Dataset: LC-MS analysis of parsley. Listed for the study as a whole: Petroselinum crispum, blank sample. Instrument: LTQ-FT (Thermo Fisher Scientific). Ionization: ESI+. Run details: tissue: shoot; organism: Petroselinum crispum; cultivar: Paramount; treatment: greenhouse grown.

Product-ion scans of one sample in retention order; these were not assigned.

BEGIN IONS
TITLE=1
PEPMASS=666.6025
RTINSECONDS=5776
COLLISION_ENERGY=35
311.328 455
316.308 140
337.183 154
410.395 202
492.271 137
588.932 139
592.442 229
606.387 150
608.583 147
610.479 144
622.490 148
642.706 236
648.544 999
649.470 256
END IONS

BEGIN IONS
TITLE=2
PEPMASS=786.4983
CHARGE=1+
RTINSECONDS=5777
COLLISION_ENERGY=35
335.386 171
379.398 94
471.420 97
483.404 53
489.533 999
507.316 166
539.514 98
557.496 243
575.475 208
633.225 118
727.302 55
740.314 53
750.202 59
768.542 326
END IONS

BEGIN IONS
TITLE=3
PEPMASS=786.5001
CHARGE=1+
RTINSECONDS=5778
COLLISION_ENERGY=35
335.378 220
438.533 65
471.521 141
489.393 999
507.244 272
539.488 67
557.465 325
575.368 111
615.389 90
624.641 71
633.326 72
712.135 66
750.610 76
768.083 168
END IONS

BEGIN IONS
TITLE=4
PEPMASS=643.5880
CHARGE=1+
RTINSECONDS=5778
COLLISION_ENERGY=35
295.228 196
337.243 246
407.161 214
409.332 235
433.881 231
455.486 203
469.292 215
517.657 204
541.426 271
565.510 272
583.452 499
607.663 199
625.311 999
626.364 291
END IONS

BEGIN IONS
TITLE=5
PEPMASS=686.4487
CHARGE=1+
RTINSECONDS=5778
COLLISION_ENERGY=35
301.251 56
335.308 96
382.951 46
449.524 46
471.330 94
489.360 999
507.407 250
615.496 68
628.063 67
633.421 410
650.826 64
667.327 60
668.533 218
669.469 57
END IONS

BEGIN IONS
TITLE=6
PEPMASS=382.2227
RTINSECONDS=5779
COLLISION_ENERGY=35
158.165 71
214.210 665
224.241 69
266.889 62
269.336 92
270.056 67
287.083 80
294.042 104
308.143 84
336.102 109
338.319 77
351.283 54
354.329 73
364.438 999
END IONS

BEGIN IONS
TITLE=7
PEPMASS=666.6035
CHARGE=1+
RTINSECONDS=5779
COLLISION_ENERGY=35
287.179 163
324.273 132
461.759 137
478.295 177
590.801 199
599.311 162
606.632 149
608.549 128
609.448 130
610.438 270
630.523 289
631.172 518
648.462 999
649.343 288
END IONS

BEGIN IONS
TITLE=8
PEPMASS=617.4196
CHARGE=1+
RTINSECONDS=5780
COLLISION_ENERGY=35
220.927 149
225.260 169
247.109 212
313.199 148
322.937 119
332.396 116
365.220 129
390.337 133
498.293 117
502.977 118
564.439 155
582.545 337
599.856 328
600.465 999
END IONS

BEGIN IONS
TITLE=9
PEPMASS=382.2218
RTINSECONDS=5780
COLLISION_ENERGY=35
240.214 145
247.151 232
248.137 94
284.065 86
297.243 121
308.213 93
312.303 201
321.911 225
323.886 103
326.228 106
354.393 95
363.098 127
364.303 999
365.226 107
END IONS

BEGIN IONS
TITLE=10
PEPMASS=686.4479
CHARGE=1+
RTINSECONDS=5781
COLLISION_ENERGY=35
229.045 43
335.312 211
470.928 60
484.347 44
489.456 999
507.427 273
560.759 40
626.470 53
633.295 359
650.815 68
667.889 86
668.614 113
669.435 42
END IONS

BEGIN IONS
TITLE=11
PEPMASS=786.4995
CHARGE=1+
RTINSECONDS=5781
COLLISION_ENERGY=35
471.262 112
489.328 999
507.255 168
539.366 190
557.399 488
572.337 92
575.477 333
633.548 170
645.592 79
651.634 82
670.272 79
750.594 100
767.718 90
768.490 97
END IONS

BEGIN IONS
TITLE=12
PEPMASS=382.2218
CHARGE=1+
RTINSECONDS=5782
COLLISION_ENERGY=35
146.844 115
168.158 121
212.111 99
246.878 76
247.983 350
254.083 111
261.825 89
279.350 90
288.146 183
294.111 92
322.192 202
340.265 98
346.199 98
364.136 999
END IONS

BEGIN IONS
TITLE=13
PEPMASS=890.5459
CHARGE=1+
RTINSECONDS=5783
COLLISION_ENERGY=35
273.107 222
411.193 267
419.724 317
531.464 999
614.293 261
639.394 206
661.732 438
674.343 254
675.480 949
690.872 334
752.426 322
802.934 366
861.722 322
872.602 492
END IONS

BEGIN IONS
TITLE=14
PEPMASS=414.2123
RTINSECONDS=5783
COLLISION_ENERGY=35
183.979 226
189.052 268
251.056 191
301.234 242
309.246 294
340.047 193
341.017 242
354.336 169
367.392 243
368.305 253
383.145 170
383.831 164
395.442 345
396.464 999
END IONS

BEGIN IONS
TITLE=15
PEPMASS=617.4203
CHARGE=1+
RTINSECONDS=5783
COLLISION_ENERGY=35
206.889 104
224.956 91
233.152 114
237.148 87
297.253 104
299.177 92
309.128 99
355.374 127
381.289 88
432.267 150
560.505 160
569.264 129
582.547 392
600.393 999
END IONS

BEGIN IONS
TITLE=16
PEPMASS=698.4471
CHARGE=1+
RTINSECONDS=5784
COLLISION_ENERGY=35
307.214 42
409.449 45
483.471 92
501.420 999
627.372 42
645.346 506
663.057 133
680.445 65
END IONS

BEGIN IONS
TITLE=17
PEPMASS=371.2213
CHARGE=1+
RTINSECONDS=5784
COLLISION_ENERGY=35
164.835 85
190.011 88
211.044 128
215.072 103
237.963 88
255.009 116
261.320 88
327.299 88
335.299 183
343.263 146
352.340 151
353.310 999
354.389 163
355.071 286
END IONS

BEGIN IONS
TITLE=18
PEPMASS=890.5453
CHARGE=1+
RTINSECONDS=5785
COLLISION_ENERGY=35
336.832 475
521.427 273
531.511 999
600.361 220
663.121 235
675.217 827
704.585 255
790.666 157
830.482 274
831.366 184
837.566 530
846.884 183
855.665 168
872.182 832
END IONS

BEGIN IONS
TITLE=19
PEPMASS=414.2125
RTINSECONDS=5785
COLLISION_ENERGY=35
160.164 328
191.198 354
221.046 221
233.104 241
282.313 286
295.280 218
301.233 291
312.168 210
325.229 214
341.095 499
341.942 248
378.248 401
396.436 911
397.181 999
END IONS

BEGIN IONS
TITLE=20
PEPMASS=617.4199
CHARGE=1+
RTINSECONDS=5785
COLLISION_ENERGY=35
221.093 80
305.144 58
335.212 72
432.519 96
516.454 81
542.427 57
554.550 102
560.665 167
564.515 60
571.605 66
575.151 71
582.419 340
600.424 999
601.253 110
END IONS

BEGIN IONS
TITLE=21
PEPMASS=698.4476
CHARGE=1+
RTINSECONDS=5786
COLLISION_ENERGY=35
483.337 41
501.447 999
519.367 48
645.314 318
662.630 94
663.488 60
END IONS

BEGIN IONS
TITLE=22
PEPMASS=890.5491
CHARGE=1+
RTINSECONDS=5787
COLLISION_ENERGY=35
295.101 196
457.796 82
519.152 82
531.624 999
581.522 96
615.401 105
675.390 504
689.899 123
693.382 94
694.028 172
695.538 147
706.350 112
757.911 145
830.875 129
END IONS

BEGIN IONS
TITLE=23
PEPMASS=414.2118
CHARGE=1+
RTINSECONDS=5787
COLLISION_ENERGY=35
213.961 297
215.984 509
239.064 382
248.072 297
262.125 439
308.316 464
346.709 999
351.270 284
356.307 323
369.654 342
378.271 290
386.215 317
396.371 943
397.058 340
END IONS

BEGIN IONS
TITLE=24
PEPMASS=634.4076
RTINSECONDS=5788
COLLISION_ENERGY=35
493.387 999
616.427 847
617.209 41
END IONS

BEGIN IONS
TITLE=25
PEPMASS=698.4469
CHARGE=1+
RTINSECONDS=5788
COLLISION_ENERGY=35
483.413 102
501.333 999
519.345 46
645.345 327
663.185 86
680.391 72
END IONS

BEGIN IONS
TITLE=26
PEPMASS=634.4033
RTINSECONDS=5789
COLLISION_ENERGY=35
378.132 45
493.383 999
616.450 827
END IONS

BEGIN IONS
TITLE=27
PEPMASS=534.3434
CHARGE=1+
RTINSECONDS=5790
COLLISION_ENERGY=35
181.851 147
282.341 395
306.029 185
310.287 228
329.232 158
382.423 269
446.410 181
448.245 371
458.341 140
471.297 223
476.668 475
516.479 999
517.426 430
519.307 161
END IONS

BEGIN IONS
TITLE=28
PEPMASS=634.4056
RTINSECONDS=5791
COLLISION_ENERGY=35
493.361 999
536.510 49
616.436 784
617.265 46
END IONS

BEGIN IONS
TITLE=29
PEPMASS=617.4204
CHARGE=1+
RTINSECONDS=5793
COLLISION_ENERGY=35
221.124 101
225.222 52
247.057 60
309.144 59
377.394 61
389.287 61
391.330 105
431.389 212
529.417 52
559.001 85
559.704 55
575.385 65
581.257 76
599.412 999
END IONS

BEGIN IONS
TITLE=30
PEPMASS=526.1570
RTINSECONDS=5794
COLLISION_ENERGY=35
307.307 215
309.274 363
323.206 173
366.357 203
373.146 361
386.799 207
389.348 228
451.469 201
465.548 288
467.207 258
468.139 190
507.522 999
508.420 459
509.727 162
END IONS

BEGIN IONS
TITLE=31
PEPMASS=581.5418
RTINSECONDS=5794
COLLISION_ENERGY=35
255.012 192
287.248 198
349.314 241
351.270 175
411.497 178
429.462 178
435.454 167
507.570 197
520.884 167
521.525 305
523.308 291
537.333 331
563.436 999
564.266 292
END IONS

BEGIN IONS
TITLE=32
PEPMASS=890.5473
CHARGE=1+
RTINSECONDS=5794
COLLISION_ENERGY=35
361.107 287
371.397 189
396.096 297
463.270 195
532.090 387
532.719 316
641.529 189
661.598 174
681.386 999
699.380 194
708.906 274
711.633 167
727.497 233
831.838 658
END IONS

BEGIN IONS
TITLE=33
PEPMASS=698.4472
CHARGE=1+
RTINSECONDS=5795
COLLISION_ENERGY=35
337.266 88
395.355 129
484.483 102
495.537 118
501.379 452
502.406 999
519.796 96
569.202 122
610.211 102
623.129 111
646.285 779
680.338 125
680.964 180
681.636 156
END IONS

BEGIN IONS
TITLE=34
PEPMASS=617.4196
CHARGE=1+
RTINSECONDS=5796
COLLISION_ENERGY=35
347.331 88
349.430 54
389.399 57
391.312 83
409.108 58
431.292 119
445.458 82
497.243 65
499.480 67
557.586 83
559.456 146
573.353 89
581.480 80
599.383 999
END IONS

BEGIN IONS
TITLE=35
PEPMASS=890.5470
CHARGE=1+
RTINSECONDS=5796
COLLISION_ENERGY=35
421.251 254
437.482 391
531.244 438
532.449 729
551.514 195
613.460 366
619.395 227
635.678 232
676.527 491
681.402 999
682.449 524
729.534 306
777.224 187
873.415 574
END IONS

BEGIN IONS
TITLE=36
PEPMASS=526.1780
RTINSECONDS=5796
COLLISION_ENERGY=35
193.962 224
283.975 206
293.226 206
310.366 226
344.922 396
351.368 297
367.226 248
400.468 226
406.928 372
411.455 342
431.306 326
507.448 257
508.333 565
509.124 999
END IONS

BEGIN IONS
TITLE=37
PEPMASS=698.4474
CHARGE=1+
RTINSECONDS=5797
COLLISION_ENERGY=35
447.345 62
484.330 76
501.363 151
502.458 999
520.295 89
583.360 59
610.438 57
611.452 109
645.777 132
646.420 511
655.404 57
663.360 104
664.385 173
681.385 62
END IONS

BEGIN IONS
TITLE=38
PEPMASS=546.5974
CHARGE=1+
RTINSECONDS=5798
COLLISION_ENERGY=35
294.321 56
296.359 999
528.440 50
529.399 68
END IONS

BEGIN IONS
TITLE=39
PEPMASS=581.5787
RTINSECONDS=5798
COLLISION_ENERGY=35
271.057 211
280.981 218
327.037 220
353.267 229
359.213 244
363.296 241
393.109 229
395.384 307
467.295 212
491.591 268
521.234 679
545.323 351
563.267 999
564.158 429
END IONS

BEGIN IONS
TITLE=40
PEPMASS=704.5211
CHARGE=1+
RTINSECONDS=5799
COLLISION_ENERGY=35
425.278 892
426.335 761
454.355 208
491.455 380
492.394 510
519.213 451
520.381 999
574.797 150
575.977 173
644.613 178
646.731 105
685.821 220
686.622 691
687.693 111
END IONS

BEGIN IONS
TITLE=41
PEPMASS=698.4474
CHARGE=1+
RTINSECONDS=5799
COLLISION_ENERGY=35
355.408 64
409.193 144
410.327 126
419.291 67
446.685 106
484.373 151
501.431 422
502.407 999
551.209 86
645.093 66
646.383 541
663.639 104
664.325 237
680.843 214
END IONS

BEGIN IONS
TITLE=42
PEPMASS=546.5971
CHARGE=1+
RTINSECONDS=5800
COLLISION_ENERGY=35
296.315 999
297.348 165
528.393 46
529.291 63
END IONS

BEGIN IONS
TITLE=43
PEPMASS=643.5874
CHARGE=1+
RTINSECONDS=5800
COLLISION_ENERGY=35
206.887 329
219.789 248
253.040 312
311.237 324
325.232 281
371.400 354
385.183 258
457.201 444
499.341 322
513.196 581
583.344 623
608.650 318
624.968 999
625.743 878
END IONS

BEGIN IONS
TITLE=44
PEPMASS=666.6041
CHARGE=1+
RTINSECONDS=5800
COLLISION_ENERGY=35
311.387 474
367.118 184
450.922 183
520.336 178
592.663 228
602.492 208
606.395 307
610.246 457
620.417 188
630.770 220
631.396 357
635.846 174
648.157 999
648.846 445
END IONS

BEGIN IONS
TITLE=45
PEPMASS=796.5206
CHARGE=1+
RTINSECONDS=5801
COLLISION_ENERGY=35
411.275 373
449.407 445
450.550 479
491.257 616
510.543 391
518.810 377
606.435 341
608.927 501
722.450 999
736.453 503
737.323 679
752.441 352
767.748 319
779.379 778
END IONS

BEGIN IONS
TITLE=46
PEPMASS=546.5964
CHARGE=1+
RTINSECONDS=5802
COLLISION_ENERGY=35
296.300 999
297.318 150
529.285 71
END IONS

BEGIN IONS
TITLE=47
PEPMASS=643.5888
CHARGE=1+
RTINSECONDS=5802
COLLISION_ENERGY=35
267.210 128
335.358 145
336.835 117
423.260 127
437.193 202
457.248 162
471.362 160
495.285 191
572.408 128
583.357 301
585.416 210
599.479 211
623.571 121
625.422 999
END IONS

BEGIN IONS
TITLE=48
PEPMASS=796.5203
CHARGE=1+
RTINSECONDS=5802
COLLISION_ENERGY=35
366.448 168
415.486 222
491.344 999
501.551 162
543.496 160
547.471 142
621.562 234
622.535 203
707.874 245
711.350 190
736.081 195
743.380 158
760.337 174
778.453 279
END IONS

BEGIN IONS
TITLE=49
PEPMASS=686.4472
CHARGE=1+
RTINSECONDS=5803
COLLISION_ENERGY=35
368.964 93
389.459 76
401.058 91
471.548 94
489.370 999
507.541 120
540.512 103
583.948 100
633.321 497
651.164 174
654.417 80
667.604 122
668.453 304
669.247 96
END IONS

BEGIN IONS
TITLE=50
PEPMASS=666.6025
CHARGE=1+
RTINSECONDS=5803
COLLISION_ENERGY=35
353.097 281
413.206 239
483.188 226
495.945 255
502.436 253
505.460 264
522.570 293
592.154 245
606.539 388
609.911 501
613.180 494
620.362 335
648.398 999
649.211 370
END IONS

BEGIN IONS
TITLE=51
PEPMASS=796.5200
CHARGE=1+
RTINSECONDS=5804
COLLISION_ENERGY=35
309.142 307
425.077 320
473.923 188
488.316 213
491.453 999
502.503 474
547.409 360
585.405 259
608.238 205
725.433 465
743.248 256
760.128 178
760.809 228
778.489 324
END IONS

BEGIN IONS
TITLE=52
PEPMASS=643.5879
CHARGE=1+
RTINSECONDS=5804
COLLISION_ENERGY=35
335.379 139
371.168 134
381.312 231
499.827 134
509.367 211
511.077 169
555.621 209
569.383 182
581.283 227
607.756 262
610.943 135
615.377 222
625.295 999
626.432 262
END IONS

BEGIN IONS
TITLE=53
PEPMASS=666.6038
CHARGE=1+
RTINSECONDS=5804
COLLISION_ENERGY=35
295.072 235
311.121 235
324.271 273
367.106 255
451.054 308
462.266 186
482.428 181
522.588 188
535.251 255
548.366 280
592.041 510
631.186 267
648.441 999
649.460 521
END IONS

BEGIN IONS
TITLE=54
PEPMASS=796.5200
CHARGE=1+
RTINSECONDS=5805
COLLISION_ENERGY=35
329.145 586
437.200 200
443.309 128
445.399 122
489.057 133
491.396 999
547.328 192
551.219 254
679.364 151
737.276 308
744.455 154
753.955 115
761.552 125
779.800 287
END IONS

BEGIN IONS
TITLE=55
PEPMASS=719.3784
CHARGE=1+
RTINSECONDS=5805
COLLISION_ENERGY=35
221.956 285
349.188 250
441.191 597
497.456 251
507.509 279
523.431 308
539.512 300
547.468 366
583.294 533
584.407 999
661.697 407
674.974 358
700.583 332
701.408 942
END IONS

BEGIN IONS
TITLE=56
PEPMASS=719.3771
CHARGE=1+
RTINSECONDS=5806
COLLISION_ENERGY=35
327.341 216
441.257 499
526.666 286
532.102 214
547.315 235
557.637 524
569.043 317
575.483 220
584.333 999
603.344 240
644.990 291
672.678 279
700.273 243
701.431 888
END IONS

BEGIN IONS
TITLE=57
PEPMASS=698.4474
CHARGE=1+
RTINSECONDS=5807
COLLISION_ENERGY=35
270.175 129
313.330 268
417.353 121
432.315 102
459.360 123
483.338 178
502.765 430
503.559 470
641.940 392
645.846 127
646.892 246
647.623 247
668.597 109
682.394 999
END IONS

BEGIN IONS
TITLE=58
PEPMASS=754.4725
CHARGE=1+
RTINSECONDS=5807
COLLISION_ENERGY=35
465.438 192
473.498 138
489.544 156
539.339 291
557.438 999
575.690 133
592.323 117
694.413 113
696.636 335
701.396 252
704.462 138
718.319 121
719.411 196
736.508 178
END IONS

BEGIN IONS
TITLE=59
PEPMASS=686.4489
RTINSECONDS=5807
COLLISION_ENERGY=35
391.262 109
431.064 339
466.863 99
471.339 254
489.445 999
505.914 115
507.430 166
526.418 115
628.111 183
633.673 333
651.361 290
667.435 114
668.440 375
669.393 186
END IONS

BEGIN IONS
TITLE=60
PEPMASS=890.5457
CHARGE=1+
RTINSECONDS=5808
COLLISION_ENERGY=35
405.341 433
521.498 355
529.496 428
531.331 997
540.828 388
613.414 456
657.963 372
675.329 999
681.318 477
747.388 342
840.384 341
845.439 365
846.271 692
872.791 478
END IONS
